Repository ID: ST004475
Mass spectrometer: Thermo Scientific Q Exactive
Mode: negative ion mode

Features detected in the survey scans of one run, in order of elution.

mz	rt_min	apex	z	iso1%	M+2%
816.575	1.92	1.4e5	1	45	-
397.164	1.92	1.4e5	-	-	-
269.140	1.92	1.4e5	-	-	-
381.169	1.92	1.4e5	-	-	-
229.108	1.92	1.4e5	-	-	-
452.279	1.92	1.4e5	-	-	-
347.171	1.92	1.4e5	-	-	-
792.531	1.92	1.3e5	-	-	-
402.359	1.92	1.3e5	-	-	-
391.198	1.92	1.3e5	-	-	-
315.145	1.92	1.3e5	-	-	-
307.140	1.92	1.3e5	-	-	-
339.145	1.92	1.2e5	-	-	-
313.239	1.92	1.2e5	-	-	-
243.124	1.92	1.2e5	-	-	-
375.203	1.92	1.2e5	-	-	-
145.087	1.92	1.2e5	-	-	-
275.114	1.92	1.1e5	-	-	-
199.134	1.92	1.1e5	-	-	-
580.362	1.92	1.1e5	-	-	-
365.182	1.92	1.1e5	-	-	-
351.166	1.92	1.1e5	-	-	-
556.317	1.92	1.0e5	-	-	-
433.236	1.92	1.0e5	-	-	-
236.033	1.92	1.0e5	-	-	-
405.213	1.92	1.0e5	-	-	-
257.140	1.92	1.0e5	-	-	-
201.113	1.92	1.0e5	-	-	-
227.202	1.92	1.0e5	-	-	-
104.021	1.92	1.0e5	-	-	-
301.166	1.92	9.6e4	-	-	-
619.289	1.92	9.5e4	-	-	-
455.205	1.92	9.4e4	-	-	-
367.244	1.92	9.4e4	-	-	-
137.072	1.92	9.4e4	-	-	-
241.218	1.92	9.3e4	-	-	-
229.145	1.92	9.3e4	-	-	-
289.130	1.92	9.1e4	-	-	-
335.171	1.92	9.0e4	-	-	-
389.219	1.92	8.9e4	-	-	-
373.187	1.92	8.9e4	-	-	-
287.150	1.92	8.7e4	-	-	-
227.165	1.92	8.5e4	-	-	-
345.192	1.92	8.0e4	-	-	-
172.062	1.92	8.0e4	-	-	-
382.302	1.92	7.5e4	-	-	-
191.020	1.92	7.3e4	-	-	-
303.145	1.92	7.0e4	-	-	-
217.108	1.92	6.9e4	-	-	-
173.118	1.92	6.3e4	-	-	-
227.129	1.92	6.2e4	-	-	-
321.156	1.92	6.2e4	-	-	-
864.575	1.92	5.9e4	-	-	-
239.129	1.92	5.9e4	-	-	-
361.187	1.92	5.8e4	-	-	-
291.145	1.92	5.4e4	-	-	-
387.203	1.92	5.3e4	-	-	-
195.139	1.92	5.3e4	-	-	-
193.108	1.92	5.1e4	-	-	-
257.103	1.92	4.9e4	-	-	-
173.004	1.92	4.5e4	-	-	-
215.093	1.93	2.2e5	-	-	-
187.098	1.93	2.1e5	-	-	-
264.009	1.93	1.8e5	-	-	-
124.992	1.93	1.6e5	-	-	-
277.129	1.93	1.1e5	-	-	-
172.098	1.93	1.0e5	-	-	-
187.061	1.93	6.7e4	-	-	-
231.087	1.93	6.0e4	-	-	-
159.030	1.93	6.0e4	-	-	-
164.035	1.93	6.0e4	-	-	-
410.201	1.93	5.9e4	-	-	-
319.140	1.93	4.7e4	-	-	-
120.987	1.93	4.5e4	-	-	-
233.103	1.93	4.5e4	-	-	-
213.113	1.93	3.8e4	-	-	-
154.051	1.93	3.2e4	-	-	-
98.967	1.94	3.2e5	-	-	-
166.835	1.94	2.0e5	-	-	-
305.161	1.94	2.0e5	-	-	-
171.832	1.94	1.4e5	-	-	-
247.990	1.94	1.0e5	-	-	-
171.831	1.94	7.6e4	-	-	-
168.832	1.94	7.4e4	-	-	-
307.112	1.94	5.4e4	-	-	-
166.835	1.95	2.3e5	-	-	-
164.838	1.95	1.7e5	-	-	-
173.829	1.95	5.7e4	-	-	-
219.845	1.95	3.3e4	-	-	-
218.031	1.95	3.2e4	-	-	-
192.067	1.96	1.2e5	-	-	-
122.037	1.96	8.3e4	-	-	-
166.027	1.96	4.4e4	-	-	-
194.906	1.96	3.3e4	-	-	-
193.816	1.97	1.2e5	-	-	-
180.860	1.97	8.2e4	-	-	-
130.017	1.97	3.9e4	-	-	-
201.802	1.98	2.5e5	-	-	-
155.866	1.98	1.4e5	-	-	-
174.861	1.98	5.3e4	-	-	-
125.097	1.98	3.1e4	-	-	-
153.869	1.99	2.3e5	-	-	-
179.038	1.99	8.1e4	-	-	-
178.859	1.99	5.7e4	-	-	-
140.963	2.00	1.5e5	-	-	-
119.017	2.00	9.0e4	-	-	-
177.860	2.00	5.0e4	-	-	-
161.842	2.01	5.3e4	-	-	-
175.965	2.01	3.4e4	-	-	-
227.023	2.01	3.4e4	-	-	-
143.021	2.02	1.1e5	-	-	-
209.949	2.02	1.0e5	-	-	-
223.020	2.02	6.4e4	-	-	-
146.966	2.02	4.5e4	-	-	-
156.866	2.02	4.0e4	-	-	-
140.964	2.03	1.0e5	-	-	-
159.905	2.04	9.8e4	1	20	-
127.897	2.04	8.5e4	-	-	-
234.976	2.04	5.5e4	-	-	-
199.964	2.04	3.4e4	-	-	-
125.900	2.05	2.3e5	-	-	-
125.899	2.05	1.5e5	-	-	-
231.077	2.05	1.4e5	1	14	-
132.946	2.05	4.6e4	-	-	-
173.968	2.06	1.2e5	-	-	-
134.061	2.06	3.4e4	-	-	-
138.860	2.07	3.7e4	-	-	-
141.071	2.08	1.5e5	-	-	-
216.981	2.08	8.3e4	-	-	-
207.995	2.09	4.2e4	-	-	-
179.054	2.09	3.5e4	-	-	-
464.302	2.15	3.5e4	-	-	-
189.040	2.15	3.4e4	-	-	-
158.082	2.20	6.1e4	-	-	-
146.028	2.23	6.2e4	-	-	-
141.071	2.23	5.8e4	-	-	-
163.988	2.23	4.6e4	-	-	-
166.018	2.24	9.2e4	-	-	-
152.937	2.26	3.8e4	-	-	-
242.961	2.33	8.2e4	-	-	-
108.902	2.35	7.8e4	-	-	-
198.935	2.38	4.8e4	-	-	-
100.040	2.39	5.8e4	-	-	-
235.006	2.39	3.5e4	-	-	-
237.003	2.40	4.1e4	-	-	-
102.020	2.40	3.7e4	-	-	-
202.929	2.40	3.1e4	-	-	-
144.030	2.41	1.3e5	-	-	-
409.986	2.41	4.2e4	-	-	-
461.991	2.41	3.6e4	-	-	-
349.996	2.41	3.3e4	-	-	-
329.483	2.42	2.3e5	-	-	-
224.007	2.42	6.8e4	-	-	-
182.003	2.42	5.1e4	-	-	-
498.990	2.42	4.2e4	-	-	-
123.949	2.43	2.6e5	-	-	-
125.947	2.43	2.5e5	-	-	-
74.940	2.43	2.3e5	-	-	-
106.923	2.43	1.3e5	-	-	-
91.967	2.43	8.3e4	-	-	-
127.944	2.43	8.2e4	-	-	-
498.325	2.43	4.3e4	-	-	-
500.322	2.43	3.2e4	-	-	-
330.482	2.44	2.0e5	-	-	-
199.970	2.44	1.5e5	-	-	-
327.486	2.44	9.4e4	-	-	-
303.980	2.44	9.3e4	-	-	-
250.977	2.44	7.8e4	-	-	-
208.062	2.44	5.7e4	-	-	-
183.999	2.44	5.5e4	-	-	-
171.004	2.44	5.1e4	-	-	-
169.007	2.44	5.0e4	-	-	-
382.486	2.44	3.7e4	-	-	-
353.987	2.44	3.6e4	-	-	-
305.977	2.44	3.4e4	-	-	-
328.484	2.45	2.2e5	-	-	-
248.979	2.45	1.2e5	-	-	-
301.983	2.45	1.1e5	-	-	-
116.004	2.45	1.0e5	-	-	-
356.983	2.45	1.0e5	-	-	-
462.990	2.45	9.8e4	1	32	69
355.985	2.45	9.6e4	-	-	-
354.986	2.45	9.0e4	-	-	-
246.982	2.45	7.1e4	-	-	-
460.993	2.45	6.1e4	-	-	-
108.030	2.45	5.2e4	-	-	-
357.982	2.45	5.1e4	-	-	-
178.950	2.45	4.9e4	-	-	-
222.010	2.45	4.8e4	-	-	-
110.917	2.45	4.2e4	-	-	-
499.656	2.45	3.8e4	-	-	-
358.980	2.45	3.3e4	-	-	-
176.953	2.45	3.3e4	-	-	-
108.920	2.46	1.3e5	-	-	-
331.480	2.46	1.1e5	-	-	-
200.932	2.46	5.5e4	-	-	-
299.986	2.46	4.9e4	-	-	-
302.928	2.46	3.7e4	-	-	-
118.001	2.47	7.4e4	-	-	-
332.479	2.47	4.8e4	-	-	-
